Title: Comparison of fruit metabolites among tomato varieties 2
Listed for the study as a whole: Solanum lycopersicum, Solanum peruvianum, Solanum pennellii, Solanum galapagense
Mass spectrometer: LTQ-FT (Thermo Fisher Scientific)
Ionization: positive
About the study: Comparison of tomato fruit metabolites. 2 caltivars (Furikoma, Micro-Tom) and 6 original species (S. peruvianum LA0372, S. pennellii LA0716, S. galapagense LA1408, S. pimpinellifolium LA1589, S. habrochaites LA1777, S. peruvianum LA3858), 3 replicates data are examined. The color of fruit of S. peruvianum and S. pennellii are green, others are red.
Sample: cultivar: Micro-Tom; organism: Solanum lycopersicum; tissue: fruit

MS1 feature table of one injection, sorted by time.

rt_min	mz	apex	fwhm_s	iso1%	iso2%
15.48	488.169	5.9e4	8	18	-
15.48	377.041	5.3e4	10	-	-
15.48	207.159	1.2e4	23	-	-
15.48	540.938	9.5e3	25	-	-
15.48	470.357	9.3e3	41	-	-
15.51	392.148	1.4e4	13	-	-
15.51	810.377	1.2e4	15	-	-
15.53	284.207	4.9e4	10	-	-
15.53	239.149	1.2e4	10	-	-
15.56	540.612	4.2e4	99	-	-
15.56	810.934	1.1e4	33	-	-
15.56	1140.658	5.1e3	20	-	-
15.59	195.088	1.3e4	33	-	-
15.62	541.281	1.4e4	12	-	-
15.62	811.384	6.5e3	10	-	-
15.65	198.186	1.3e4	12	-	-
15.68	142.097	4.0e4	26	-	-
15.68	551.352	1.0e4	19	-	-
15.68	380.043	5.2e3	22	-	-
15.71	380.119	4.4e4	8	-	-
15.71	224.186	1.4e4	27	-	-
15.71	610.294	1.3e4	122	-	-
15.71	401.048	1.0e4	8	-	-
15.71	1101.660	7.4e3	49	-	-
15.71	197.096	6.0e3	15	-	-
15.76	249.206	3.2e4	72	-	-
15.76	396.186	1.8e4	7	-	-
15.76	452.206	1.6e4	14	-	-
15.76	207.159	1.0e4	17	-	-
15.76	298.186	1.0e4	7	-	-
15.79	541.281	1.4e4	37	-	-
15.79	810.432	1.3e4	93	-	-
15.79	382.029	1.1e4	53	-	-
15.82	379.039	4.9e4	9	-	-
15.85	413.141	4.9e4	7	-	-
15.85	811.379	6.4e3	24	-	-
15.88	905.254	6.3e4	7	46	-
15.88	499.202	5.5e4	7	-	-
15.88	193.133	3.9e4	5	-	-
15.88	198.185	1.4e4	22	-	-
15.88	195.088	1.1e4	12	-	-
15.88	250.209	6.4e3	21	-	-
15.91	239.212	1.0e4	66	-	-
15.91	378.045	5.6e3	33	-	-
15.94	810.878	1.1e4	32	-	-
15.94	609.298	9.7e3	113	45	-
15.97	611.286	2.6e4	377	-	-
15.99	292.158	2.9e4	7	-	-
15.99	469.354	2.1e4	87	-	-
16.02	904.264	2.9e4	9	-	-
16.02	199.029	8.7e3	27	-	-
16.06	266.233	2.9e4	81	-	-
16.06	492.226	1.9e4	6	-	-
16.06	235.183	5.9e3	16	-	-
16.09	1118.721	2.2e4	117	55	-
16.09	325.210	5.4e3	12	-	-
16.13	376.023	6.3e3	40	-	-
16.13	197.096	6.0e3	18	-	-
16.16	377.042	4.4e4	16	16	-
16.16	540.946	3.2e4	120	-	-
16.20	198.185	1.6e4	28	-	-
16.20	331.139	1.4e4	8	-	-
16.20	812.418	9.3e3	27	-	-
16.23	1139.650	8.4e3	74	-	-
16.23	382.029	8.3e3	10	-	-
16.23	380.037	7.0e3	23	-	-
16.26	249.206	3.1e4	26	-	-
16.32	379.038	4.9e4	63	-	-
16.32	206.100	4.0e4	5	-	-
16.32	343.102	1.6e4	13	-	-
16.38	593.233	6.2e4	7	-	-
16.38	143.118	1.4e4	24	-	-
16.40	246.119	3.4e4	7	-	-
16.40	810.397	3.3e4	27	-	-
16.40	411.249	2.4e4	7	-	-
16.43	188.071	5.2e4	7	-	-
16.43	401.114	4.7e4	7	-	-
16.43	453.296	3.9e4	8	-	-
16.46	142.097	4.4e4	40	-	-
16.46	650.287	2.3e4	9	-	-
16.49	623.245	6.5e4	7	-	-
16.49	427.196	4.5e4	6	-	-
16.52	565.239	2.2e4	7	-	-
16.58	810.433	1.1e4	50	-	-
16.58	541.280	1.0e4	11	-	-
16.58	391.284	7.1e3	7	-	-
16.62	265.155	6.8e4	7	-	-
16.62	627.155	5.3e4	7	-	-
16.62	142.097	4.7e4	12	-	-
16.62	207.149	4.1e4	5	-	-
16.62	810.899	2.0e4	21	-	-
16.62	198.185	1.6e4	39	-	-
16.64	377.041	4.9e4	41	-	-
16.64	378.040	2.2e4	7	-	-
16.64	403.196	1.3e4	7	-	-
16.67	874.254	5.1e4	7	-	-
16.67	336.155	4.1e4	5	-	-
16.67	433.170	3.1e4	7	-	-
16.67	450.197	2.8e4	7	-	-
16.67	195.088	1.2e4	46	-	-
